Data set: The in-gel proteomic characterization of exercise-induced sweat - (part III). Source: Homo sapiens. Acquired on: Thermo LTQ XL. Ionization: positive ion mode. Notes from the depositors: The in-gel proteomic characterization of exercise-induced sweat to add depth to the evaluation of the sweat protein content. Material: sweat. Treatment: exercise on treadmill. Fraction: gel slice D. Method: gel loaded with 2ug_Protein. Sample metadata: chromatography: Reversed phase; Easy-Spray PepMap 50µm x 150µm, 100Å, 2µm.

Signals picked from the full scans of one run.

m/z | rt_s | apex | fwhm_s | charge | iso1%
705.571 | 1893 | 1.2e4 | 41 | - | -
756.341 | 1893 | 1.2e4 | 73 | - | -
688.332 | 1901 | 3.2e4 | 71 | - | -
550.868 | 1901 | 2.9e4 | 40 | - | -
670.326 | 1901 | 2.7e4 | 56 | - | -
739.900 | 1901 | 1.4e4 | 97 | - | -
749.414 | 1901 | 1.1e4 | 152 | - | -
758.434 | 1901 | 9.6e3 | 104 | - | -
436.776 | 1901 | 8.6e3 | 57 | - | -
666.352 | 1909 | 3.3e4 | 48 | - | -
1070.015 | 1909 | 3.0e4 | 96 | 2 | 174
539.464 | 1909 | 2.7e4 | 56 | - | -
679.996 | 1909 | 2.0e4 | 40 | 3 | 89
517.307 | 1909 | 1.9e4 | 224 | - | -
840.166 | 1909 | 1.0e4 | 40 | - | -
865.379 | 1917 | 4.0e4 | 55 | 2 | 73
539.262 | 1917 | 3.6e4 | 48 | - | -
674.932 | 1917 | 2.9e4 | 160 | - | -
674.329 | 1917 | 2.9e4 | 32 | - | -
642.825 | 1917 | 2.8e4 | 121 | - | -
629.076 | 1917 | 2.7e4 | 72 | - | -
1238.099 | 1917 | 1.9e4 | 80 | - | -
725.102 | 1917 | 1.6e4 | 113 | - | -
398.250 | 1917 | 1.3e4 | 73 | - | -
874.496 | 1917 | 1.2e4 | 184 | - | -
674.532 | 1925 | 3.3e4 | 56 | - | -
674.733 | 1925 | 3.2e4 | 136 | - | -
488.248 | 1925 | 2.2e4 | 128 | - | -
661.301 | 1925 | 2.1e4 | 56 | - | -
633.319 | 1925 | 1.4e4 | 113 | - | -
690.644 | 1925 | 1.1e4 | 113 | - | -
742.108 | 1925 | 1.1e4 | 48 | - | -
855.725 | 1933 | 3.0e4 | 96 | 1 | 69
905.428 | 1933 | 2.9e4 | 80 | - | -
906.965 | 1933 | 2.7e4 | 39 | - | -
412.752 | 1933 | 1.7e4 | 200 | - | -
478.615 | 1933 | 1.6e4 | 113 | - | -
599.955 | 1933 | 1.4e4 | 48 | - | -
478.275 | 1941 | 3.8e4 | 79 | - | -
597.562 | 1941 | 3.7e4 | 144 | 2 | 110
548.281 | 1941 | 3.0e4 | 64 | - | -
842.916 | 1941 | 2.9e4 | 71 | 2 | 93
717.887 | 1941 | 2.7e4 | 96 | - | -
679.864 | 1941 | 2.7e4 | 120 | - | -
861.391 | 1941 | 2.2e4 | 88 | - | -
889.431 | 1941 | 2.2e4 | 48 | - | -
586.329 | 1941 | 2.1e4 | 64 | - | -
843.163 | 1941 | 2.1e4 | 63 | - | -
917.412 | 1941 | 1.9e4 | 144 | - | -
891.431 | 1941 | 1.6e4 | 80 | - | -
702.071 | 1941 | 1.4e4 | 105 | - | -
772.395 | 1957 | 3.7e4 | 64 | - | -
603.803 | 1957 | 3.4e4 | 64 | - | -
619.986 | 1957 | 3.4e4 | 129 | - | -
717.922 | 1957 | 2.4e4 | 96 | - | -
807.904 | 1957 | 2.2e4 | 198 | - | -
667.570 | 1957 | 2.2e4 | 48 | - | -
856.060 | 1964 | 3.0e4 | 96 | - | -
1256.071 | 1972 | 2.8e4 | 55 | - | -
453.243 | 1972 | 2.6e4 | 88 | - | -
730.384 | 1972 | 2.6e4 | 115 | - | -
916.912 | 1972 | 2.1e4 | 128 | - | -
861.064 | 1972 | 1.9e4 | 137 | - | -
689.642 | 1980 | 3.6e4 | 111 | - | -
746.378 | 1980 | 3.1e4 | 48 | - | -
696.342 | 1980 | 2.4e4 | 103 | - | -
884.372 | 1980 | 2.1e4 | 119 | - | -
582.318 | 1980 | 1.9e4 | 103 | - | -
701.822 | 1980 | 1.4e4 | 48 | - | -
1004.486 | 1989 | 3.5e4 | 82 | - | -
620.320 | 1989 | 3.4e4 | 218 | - | -
487.592 | 1989 | 1.9e4 | 154 | - | -
739.898 | 1989 | 1.8e4 | 62 | - | -
459.275 | 1997 | 3.2e4 | 183 | - | -
838.717 | 1997 | 2.9e4 | 82 | - | -
1125.214 | 1997 | 2.8e4 | 46 | 3 | 242
650.639 | 1997 | 2.5e4 | 40 | - | -
578.041 | 2005 | 3.7e4 | 74 | - | -
688.961 | 2005 | 2.8e4 | 57 | - | -
690.309 | 2005 | 2.7e4 | 115 | - | -
936.987 | 2005 | 2.3e4 | 90 | - | -
717.418 | 2005 | 2.2e4 | 142 | - | -
623.312 | 2005 | 1.6e4 | 70 | - | -
754.019 | 2012 | 3.6e4 | 68 | - | -
1128.536 | 2012 | 3.4e4 | 89 | 2 | 88
669.675 | 2012 | 2.3e4 | 139 | 3 | 111
635.984 | 2012 | 2.1e4 | 118 | - | -
1291.625 | 2019 | 4.1e4 | 49 | 1 | 75
1110.815 | 2019 | 3.6e4 | 193 | - | -
1230.101 | 2019 | 3.0e4 | 144 | - | -
631.084 | 2019 | 2.7e4 | 83 | - | -
750.352 | 2019 | 2.6e4 | 81 | - | -
661.842 | 2019 | 2.5e4 | 63 | - | -
425.724 | 2019 | 2.3e4 | 57 | - | -
557.492 | 2019 | 2.3e4 | 83 | - | -
820.738 | 2019 | 1.8e4 | 54 | - | -
696.612 | 2027 | 3.1e4 | 65 | - | -
1126.217 | 2027 | 2.8e4 | 45 | - | -
623.646 | 2034 | 3.2e4 | 90 | - | -
859.428 | 2034 | 3.1e4 | 90 | - | -
1161.627 | 2034 | 3.1e4 | 160 | - | -
616.310 | 2034 | 2.2e4 | 138 | - | -
855.893 | 2040 | 3.9e4 | 52 | - | -
1336.602 | 2040 | 3.6e4 | 138 | - | -
1254.572 | 2040 | 2.2e4 | 129 | - | -
556.477 | 2046 | 3.2e4 | 46 | - | -
1305.736 | 2046 | 3.0e4 | 136 | 1 | 89
958.439 | 2046 | 2.4e4 | 84 | - | -
733.368 | 2046 | 2.4e4 | 62 | - | -
661.341 | 2054 | 3.8e4 | 178 | - | -
763.382 | 2054 | 3.5e4 | 56 | - | -
858.927 | 2054 | 2.6e4 | 122 | - | -
937.487 | 2054 | 2.6e4 | 235 | - | -
541.257 | 2062 | 3.7e4 | 154 | 3 | 92
906.908 | 2062 | 3.7e4 | 305 | - | -
760.129 | 2062 | 3.6e4 | 62 | 2 | 80
820.068 | 2062 | 3.4e4 | 137 | 3 | 186
607.318 | 2062 | 3.3e4 | 136 | - | -
530.784 | 2062 | 3.3e4 | 215 | - | -
1129.523 | 2062 | 2.1e4 | 55 | - | -
573.261 | 2070 | 2.9e4 | 74 | 3 | 83
905.397 | 2070 | 2.0e4 | 55 | - | -
696.844 | 2070 | 1.5e4 | 59 | - | -
647.053 | 2079 | 2.7e4 | 48 | - | -
770.036 | 2086 | 2.7e4 | 61 | - | -
617.283 | 2086 | 2.0e4 | 62 | - | -
699.402 | 2086 | 1.6e4 | 69 | - | -
820.737 | 2095 | 2.5e4 | 119 | - | -
1033.940 | 2095 | 2.0e4 | 54 | - | -
936.359 | 2095 | 1.9e4 | 54 | - | -
599.292 | 2102 | 2.7e4 | 62 | - | -
356.068 | 2102 | 2.5e4 | 159 | - | -
901.412 | 2109 | 1.8e4 | 37 | - | -
928.871 | 2109 | 1.7e4 | 46 | - | -
1179.504 | 2109 | 1.6e4 | 79 | - | -
1178.998 | 2116 | 3.0e4 | 94 | - | -
1109.935 | 2116 | 1.7e4 | 78 | - | -
556.306 | 2116 | 1.6e4 | 62 | - | -
634.338 | 2124 | 1.8e4 | 62 | - | -
925.869 | 2132 | 2.7e4 | 56 | - | -
839.406 | 2132 | 2.5e4 | 40 | - | -
972.968 | 2132 | 1.5e4 | 49 | - | -
670.738 | 2140 | 3.2e4 | 41 | - | -
837.919 | 2140 | 2.3e4 | 89 | 2 | 129
834.416 | 2148 | 3.4e4 | 41 | 2 | 127
682.297 | 2148 | 3.2e4 | 102 | 2 | 64
1106.469 | 2148 | 2.9e4 | 89 | - | -
371.101 | 2148 | 2.3e4 | 236 | - | -
838.169 | 2148 | 2.2e4 | 57 | - | -
953.956 | 2148 | 2.2e4 | 126 | - | -
668.534 | 2148 | 2.0e4 | 64 | - | -
721.334 | 2148 | 1.4e4 | 113 | - | -
1166.000 | 2156 | 3.9e4 | 56 | - | -
865.380 | 2156 | 3.5e4 | 159 | - | -
771.366 | 2156 | 2.6e4 | 135 | - | -
1166.503 | 2156 | 2.5e4 | 65 | - | -
894.886 | 2156 | 2.2e4 | 105 | - | -
667.734 | 2165 | 3.1e4 | 58 | - | -
1165.754 | 2165 | 2.7e4 | 73 | - | -
840.402 | 2165 | 2.5e4 | 129 | - | -
1061.997 | 2165 | 2.4e4 | 40 | - | -
907.447 | 2165 | 1.9e4 | 65 | - | -
627.381 | 2165 | 1.4e4 | 135 | - | -
953.456 | 2173 | 3.9e4 | 142 | - | -
838.670 | 2173 | 3.4e4 | 64 | - | -
896.447 | 2173 | 1.6e4 | 97 | - | -
750.384 | 2182 | 3.8e4 | 41 | - | -
671.137 | 2182 | 3.7e4 | 65 | - | -
555.749 | 2182 | 2.8e4 | 152 | - | -
1166.752 | 2189 | 2.8e4 | 56 | - | -
839.989 | 2189 | 1.2e4 | 80 | - | -
1162.254 | 2197 | 3.5e4 | 64 | 2 | 74
1065.497 | 2197 | 3.5e4 | 24 | 1 | 61
1162.002 | 2197 | 3.5e4 | 73 | - | -
983.840 | 2197 | 2.0e4 | 56 | - | -
752.392 | 2197 | 1.8e4 | 57 | - | -
637.296 | 2197 | 1.8e4 | 65 | - | -
877.351 | 2197 | 1.5e4 | 56 | - | -
572.281 | 2204 | 2.9e4 | 56 | - | -
776.355 | 2204 | 1.9e4 | 72 | - | -
975.811 | 2204 | 1.3e4 | 41 | - | -
711.867 | 2213 | 3.8e4 | 25 | 1 | 32
1043.016 | 2213 | 2.8e4 | 41 | - | -
799.871 | 2213 | 2.3e4 | 65 | - | -
712.620 | 2221 | 3.4e4 | 72 | - | -
912.026 | 2221 | 3.3e4 | 65 | 1 | 77
970.137 | 2221 | 3.1e4 | 57 | - | -
779.397 | 2221 | 2.8e4 | 97 | - | -
975.481 | 2221 | 2.2e4 | 65 | - | -
566.364 | 2221 | 2.1e4 | 144 | - | -
415.036 | 2221 | 1.8e4 | 159 | - | -
1112.979 | 2246 | 2.7e4 | 46 | - | -
1099.012 | 2246 | 2.2e4 | 62 | - | -
477.229 | 2246 | 1.8e4 | 39 | - | -
822.380 | 2254 | 3.8e4 | 91 | - | -
811.077 | 2254 | 3.6e4 | 67 | - | -
1189.565 | 2254 | 3.3e4 | 97 | - | -
488.249 | 2254 | 2.4e4 | 144 | - | -
1694.819 | 2254 | 1.7e4 | 46 | - | -
1158.100 | 2262 | 3.0e4 | 30 | - | -
